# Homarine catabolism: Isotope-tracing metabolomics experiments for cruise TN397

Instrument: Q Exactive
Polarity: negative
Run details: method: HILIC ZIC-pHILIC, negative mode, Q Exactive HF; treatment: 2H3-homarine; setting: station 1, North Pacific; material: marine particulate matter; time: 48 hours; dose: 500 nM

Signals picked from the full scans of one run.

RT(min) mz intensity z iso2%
14.79 216.8965 7.6e5 - -
14.79 87.0440 5.4e5 - -
14.82 61.9871 2.2e6 - -
14.82 98.9657 1.5e6 - -
14.82 176.9969 1.0e6 - -
14.84 152.9168 5.1e5 - -
14.86 62.9961 6.7e6 - -
14.86 136.9391 1.1e6 - -
14.86 105.0447 9.5e5 - -
14.87 61.0012 8.3e5 - -
14.87 81.0447 6.0e5 - -
14.92 107.0352 3.0e6 - -
14.95 96.9087 1.3e6 - -
14.95 97.0102 5.9e5 - -
14.98 61.0166 1.3e6 - -
15.05 94.9795 2.6e6 - -
15.06 61.0174 9.6e5 - -
15.09 61.9871 1.8e6 - -
15.16 76.9868 5.0e5 - -
15.19 90.9702 8.5e5 - -
15.24 107.0355 1.1e6 - -
15.27 88.9869 1.3e6 - -
15.29 61.0007 6.7e5 - -
15.33 76.9868 6.7e5 - -
15.36 90.9702 9.8e5 - -
15.38 98.9548 9.0e5 - -
15.39 61.9871 1.8e6 - -
15.46 80.9640 8.5e5 - -
15.50 68.0130 9.8e5 - -
15.54 61.9871 1.8e6 - -
15.89 80.9640 7.2e5 - -
15.98 98.9657 9.4e5 - -
16.01 80.9640 6.9e5 - -
16.04 61.9871 1.4e6 - -
16.06 61.0166 6.3e5 - -
16.17 61.9871 1.4e6 - -
16.44 61.0172 6.9e5 - -
16.44 122.0349 6.1e5 - -
16.54 96.9590 1.2e6 - -
16.59 61.9871 1.5e6 - -
16.61 98.9657 8.8e5 - -
16.62 132.0558 1.2e6 - -
16.62 80.9640 8.4e5 - -
16.62 82.0287 6.5e5 - -
16.65 90.9702 1.3e6 - -
16.78 132.0557 1.2e6 - -
16.78 136.0507 7.9e5 - -
16.78 82.0399 6.8e5 - -
16.78 122.0349 6.6e5 - -
16.78 120.0557 6.5e5 - -
16.78 81.0446 6.4e5 - -
16.78 82.0287 6.2e5 - -
16.81 80.9640 8.0e5 - -
16.84 61.0166 7.8e5 - -
16.97 61.9871 1.4e6 - -
17.09 116.9275 1.5e6 - -
17.09 82.0399 5.4e5 - -
17.11 61.9871 1.5e6 - -
17.13 96.9590 8.5e5 - -
17.14 80.9640 8.3e5 - -
17.14 61.0006 5.4e5 - -
17.16 90.9702 1.5e6 - -
17.19 98.9657 8.2e5 - -
17.22 122.0349 6.3e5 - -
17.23 61.9871 1.5e6 - -
17.25 124.0506 5.0e5 - -
17.27 61.0166 6.0e5 - -
17.30 98.9657 7.8e5 - -
17.33 76.9868 6.3e5 - -
17.44 116.9275 9.8e5 - -
17.50 61.9871 1.5e6 - -
17.50 90.9702 1.4e6 - -
17.52 136.0507 6.7e5 - -
17.52 130.0401 6.0e5 - -
17.58 82.0399 6.8e5 - -
17.60 96.9590 5.5e6 - -
17.60 61.9871 1.6e6 - -
17.60 98.9657 9.0e5 - -
17.60 122.0349 6.6e5 - -
17.60 121.0509 5.7e5 - -
17.60 61.0165 5.0e5 - -
17.69 61.9871 1.5e6 - -
17.71 136.0507 8.5e5 - -
17.71 80.9640 7.5e5 - -
17.71 82.0399 7.5e5 - -
17.71 61.0172 6.0e5 - -
17.72 131.0354 6.7e5 1 -
17.80 106.0400 8.9e6 - -
17.80 132.0557 1.3e6 - -
17.80 82.0287 7.8e5 - -
17.80 122.0349 7.4e5 - -
17.80 120.0557 7.2e5 - -
17.80 105.0447 6.9e5 - -
17.82 98.9657 7.2e5 - -
17.86 107.0433 5.1e5 - -
17.88 61.9871 1.4e6 - -
17.88 81.0446 7.3e5 - -
17.96 80.9640 7.9e5 - -
18.02 122.0349 6.3e5 - -
18.08 61.9871 1.4e6 - -
18.08 61.0166 7.5e5 - -
18.14 80.9640 7.6e5 - -
18.19 61.9871 1.4e6 - -
18.25 122.0349 6.8e5 - -
18.25 76.9868 6.5e5 - -
18.27 136.0507 7.6e5 - -
18.27 123.0553 5.3e5 - -
18.42 61.0011 5.1e5 - -
18.44 122.0349 7.6e5 - -
18.44 105.0447 6.8e5 - -
18.53 80.9640 7.5e5 - -
18.57 132.0557 1.2e6 - -
18.57 136.0507 8.1e5 - -
18.57 122.0349 6.8e5 - -
18.58 82.0287 7.1e5 - -
18.58 66.0085 5.6e5 - -
18.60 90.9702 1.5e6 - -
18.61 80.9640 7.7e5 - -
18.66 61.9871 1.4e6 - -
18.66 98.9657 6.3e5 - -
18.69 80.9640 7.5e5 - -
18.71 122.0349 7.5e5 - -
18.72 96.9590 3.2e6 - -
18.72 105.0447 6.6e5 - -
18.72 90.0086 5.7e5 - -
18.80 96.9590 2.2e6 - -
18.81 118.9411 6.1e5 - -
18.86 238.8917 1.5e6 - -
18.92 61.0166 6.5e5 - -
18.94 61.9871 1.3e6 - -
19.00 122.0349 8.0e5 - -
19.00 121.0509 5.7e5 - -
19.07 80.9640 8.9e5 - -
19.14 96.9590 1.5e6 - -
19.14 61.9871 1.4e6 - -
19.19 61.0005 5.2e5 - -
19.46 122.0349 8.5e5 - -
19.47 61.9871 1.2e6 - -
19.47 61.0167 7.9e5 - -
19.60 136.0507 8.2e5 - -
19.64 98.9657 6.1e5 - -
19.67 86.0236 5.2e5 - -
19.80 96.9589 1.9e6 - -
19.80 61.9871 1.4e6 - -
19.86 80.9640 8.0e5 - -
19.86 95.0239 6.2e5 - -
19.88 82.0399 6.9e5 - -
19.88 97.0396 5.0e5 - -
19.92 61.9871 1.2e6 - -
19.92 96.9590 1.2e6 - -
20.03 82.0287 7.8e5 - -
20.03 76.9868 7.7e5 - -
20.05 122.0349 7.4e5 1 -
20.05 131.0354 6.7e5 - -
20.06 61.9871 1.2e6 - -
20.08 61.0165 6.1e5 - -
20.08 107.0240 5.5e5 - -
20.20 80.9640 8.0e5 - -
20.22 61.9871 1.2e6 - -
20.30 76.9868 6.0e5 - -
20.33 122.0349 8.4e5 - -
20.36 61.9871 1.2e6 - -
20.41 122.0349 6.9e5 - -
20.41 82.0399 6.5e5 - -
20.41 61.0165 5.9e5 - -
20.42 105.0447 6.9e5 - -
20.53 61.9871 1.2e6 - -
20.62 61.9871 1.2e6 - -
20.62 80.9640 7.7e5 - -
20.66 61.0005 5.5e5 - -
20.72 94.9795 1.3e6 - -
20.72 82.0399 6.7e5 - -
20.74 61.9871 1.2e6 - -
20.85 61.0174 5.5e5 - -
20.91 94.9795 1.2e6 - -
20.91 122.0349 8.0e5 - -
21.00 107.0240 5.8e5 - -
21.08 61.9871 1.2e6 - -
21.24 212.0747 3.7e7 1 4
21.25 80.9640 1.5e6 - -
21.25 61.9871 1.2e6 - -
21.28 61.0167 1.1e6 - -
21.34 94.9795 1.3e6 - -
21.34 82.0399 6.5e5 - -
21.36 133.0510 5.1e5 - -
21.42 61.0006 5.7e5 - -
21.45 61.9871 1.4e6 - -
21.51 107.0352 2.6e6 1 -
21.51 91.0290 2.0e6 - -
21.51 65.0133 2.0e6 1 -
21.51 132.0558 1.3e6 1 -
21.51 145.0511 9.7e5 - -
21.51 136.0507 9.4e5 - -
21.51 131.0354 7.7e5 1 -
21.51 82.0399 7.5e5 - -
21.51 120.0557 7.4e5 - -
21.51 107.0240 7.0e5 - -
21.51 105.0447 6.9e5 - -
21.51 90.0086 6.3e5 - -
21.51 110.0349 6.1e5 - -
